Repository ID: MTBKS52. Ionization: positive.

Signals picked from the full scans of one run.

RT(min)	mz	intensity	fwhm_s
3.79	609.625	2.3e1	4
3.79	724.059	1.9e1	6
3.80	597.149	7.1e1	8
3.80	607.608	6.9e1	6
3.80	634.065	5.6e1	3
3.80	675.091	3.7e1	5
3.81	1216.215	7.8e1	7
3.81	680.070	7.3e1	6
3.81	681.076	5.5e1	4
3.81	407.176	4.4e1	9
3.81	1794.380	3.9e1	5
3.81	318.203	3.5e1	2
3.81	461.112	2.8e1	4
3.81	924.137	2.3e1	5
3.81	1217.244	4.8e1	3
3.81	724.073	2.3e1	2
3.81	159.110	2.3e1	4
3.82	614.157	4.3e1	4
3.82	338.545	3.6e1	4
3.82	318.039	2.0e1	6
3.82	177.054	1.7e1	7
3.83	473.254	2.3e1	4
3.84	598.150	2.4e1	6
3.85	635.081	6.7e1	5
3.85	604.137	6.4e1	6
3.85	585.462	2.8e1	3
3.85	1213.228	1.9e1	4
3.85	350.180	1.8e1	3
3.85	607.113	1.7e1	6
3.86	409.183	6.4e1	5
3.86	1795.378	5.5e1	3
3.86	1184.280	4.9e1	6
3.86	1217.225	4.0e1	3
3.87	1199.233	7.5e1	4
3.87	600.112	5.0e1	3
3.87	1198.231	4.9e1	2
3.87	207.140	4.9e1	3
3.87	288.196	4.1e1	3
3.87	189.130	2.9e1	2
3.87	440.116	2.8e1	2
3.88	1709.464	6.4e1	2
3.88	599.600	2.9e1	4
3.88	445.113	2.7e1	2
3.89	1182.228	4.5e1	3
3.90	745.344	1.9e1	2
3.91	723.096	6.7e1	3
3.91	463.183	6.3e1	3
3.91	1228.239	4.4e1	2
3.91	757.202	4.3e1	2
3.91	186.960	2.7e1	4
3.92	385.129	6.5e1	3
3.92	644.161	5.8e1	5
3.92	627.161	5.4e1	4
3.92	773.218	2.5e1	4
3.92	615.428	8.8e1	3
3.92	209.155	8.6e1	3
3.92	1885.396	6.4e1	3
3.92	1273.222	3.7e1	2
3.92	1272.243	2.8e1	3
3.93	612.556	8.7e1	4
3.93	447.095	6.3e1	4
3.93	649.121	4.1e1	4
3.93	669.082	2.5e1	3
3.93	1279.245	2.1e1	3
3.94	545.045	3.4e1	4
3.94	663.083	3.3e1	5
3.94	349.144	2.3e1	9
3.95	589.337	2.2e1	3
3.96	787.206	8.7e1	3
3.97	640.277	7.5e1	3
3.97	727.205	7.0e1	4
3.98	641.267	2.3e1	6
4.00	635.301	2.7e1	5
4.00	111.984	1.7e1	6
4.01	355.072	2.3e1	4
4.02	411.204	7.4e1	2
4.02	442.135	7.0e1	3
4.02	632.307	5.7e1	3
4.02	583.153	3.0e1	7
4.02	644.300	2.6e1	3
4.03	227.167	2.6e1	2
4.03	357.121	8.8e1	3
4.03	660.813	4.5e1	4
4.04	653.806	7.2e1	3
4.04	437.224	3.3e1	4
4.05	451.129	4.4e1	4
4.05	433.115	3.9e1	7
4.05	330.553	2.7e1	2
4.06	452.232	6.8e1	3
4.06	1130.318	3.6e1	2
4.06	619.073	3.1e1	3
4.07	956.128	7.5e1	3
4.07	596.166	4.3e1	4
4.07	958.138	3.7e1	2
4.08	729.218	2.9e1	4
4.08	1410.206	2.3e1	2
4.08	436.015	5.6e1	5
4.08	481.981	3.5e1	4
4.09	293.068	5.8e1	3
4.10	322.174	6.7e1	4
4.10	841.097	5.3e1	3
4.10	640.274	2.4e1	5
4.11	593.156	3.3e1	3
4.12	471.090	7.8e1	3
4.12	919.193	4.5e1	2
4.12	169.054	2.5e1	2
4.13	447.097	5.9e1	3
4.13	757.223	1.9e1	3
4.13	700.388	1.7e1	4
4.14	691.989	3.9e1	3
4.14	1036.992	3.1e1	3
4.14	159.101	3.0e1	8
4.14	883.420	2.4e1	3
4.14	692.319	2.3e1	3
4.15	619.072	7.5e1	4
4.15	956.138	4.5e1	4
4.15	445.118	3.9e1	4
4.16	1747.378	6.8e1	4
4.16	592.118	6.6e1	4
4.16	591.614	4.4e1	3
4.16	565.722	4.4e1	3
4.16	1746.406	3.6e1	3
4.16	603.116	3.5e1	5
4.16	1749.397	3.2e1	3
4.16	1167.266	2.6e1	2
4.16	1187.212	2.4e1	3
4.16	592.258	2.1e1	8
4.16	1186.210	1.8e1	3
4.16	660.090	1.8e1	4
4.17	566.661	7.6e1	4
4.17	664.075	6.0e1	4
4.17	1185.231	5.7e1	3
4.17	303.146	5.6e1	3
4.17	565.868	2.8e1	4
4.17	310.041	2.1e1	3
4.19	158.964	8.5e1	7
4.19	181.051	6.9e1	3
4.19	700.373	2.1e1	3
4.21	612.166	5.2e1	6
4.21	186.959	3.0e1	5
4.22	757.225	7.3e1	4
4.23	655.188	7.0e1	3
4.23	493.140	5.3e1	2
4.23	481.261	2.7e1	3
4.24	801.247	3.1e1	2
4.24	592.249	2.4e1	3
4.27	634.112	2.2e1	5
4.28	690.091	1.7e1	4
4.29	1837.427	7.3e1	3
4.29	651.102	5.7e1	4
4.29	633.130	5.1e1	5
4.29	594.853	4.6e1	3
4.29	435.230	3.9e1	4
4.29	1227.294	3.4e1	3
4.29	918.371	2.8e1	5
4.29	1806.503	2.0e1	2
4.30	1189.327	5.0e1	3
4.30	553.314	4.9e1	2
4.30	533.173	2.6e1	4
4.30	653.089	2.2e1	3
4.30	1062.523	1.7e1	4
4.30	636.245	6.5e1	3
4.30	325.052	2.9e1	4
4.30	648.583	1.9e1	4
4.30	946.197	1.7e1	5
4.32	577.158	5.9e1	4
4.32	141.960	3.0e1	13
4.32	666.205	2.6e1	3
4.33	679.372	1.8e1	5
4.34	128.953	4.4e1	27
4.34	581.165	2.8e1	4
4.35	817.222	6.1e1	3
4.35	608.968	2.6e1	5
4.35	111.984	1.9e1	4
4.36	741.214	6.7e1	4
4.36	609.623	2.1e1	4
4.36	239.129	7.2e1	3
4.38	105.034	5.6e1	2
4.38	518.221	4.5e1	4
4.38	406.056	3.9e1	2
4.38	813.132	2.9e1	4
4.39	536.230	6.8e1	4
4.39	542.217	3.2e1	4
4.39	147.047	2.7e1	3
4.39	594.151	2.4e1	3
4.41	771.208	6.5e1	4
4.41	345.152	5.1e1	3
4.41	1545.426	4.8e1	2
4.41	449.120	2.3e1	7
4.41	1403.367	2.0e1	3
4.42	1464.301	8.0e1	3
4.42	801.194	7.7e1	2
4.42	841.139	6.8e1	3
4.42	1271.333	6.5e1	4
4.42	840.124	6.1e1	4
4.42	1249.360	4.1e1	3
4.42	803.195	3.7e1	4
4.43	786.197	5.5e1	3
4.43	843.124	2.7e1	4
4.43	623.134	2.5e1	3
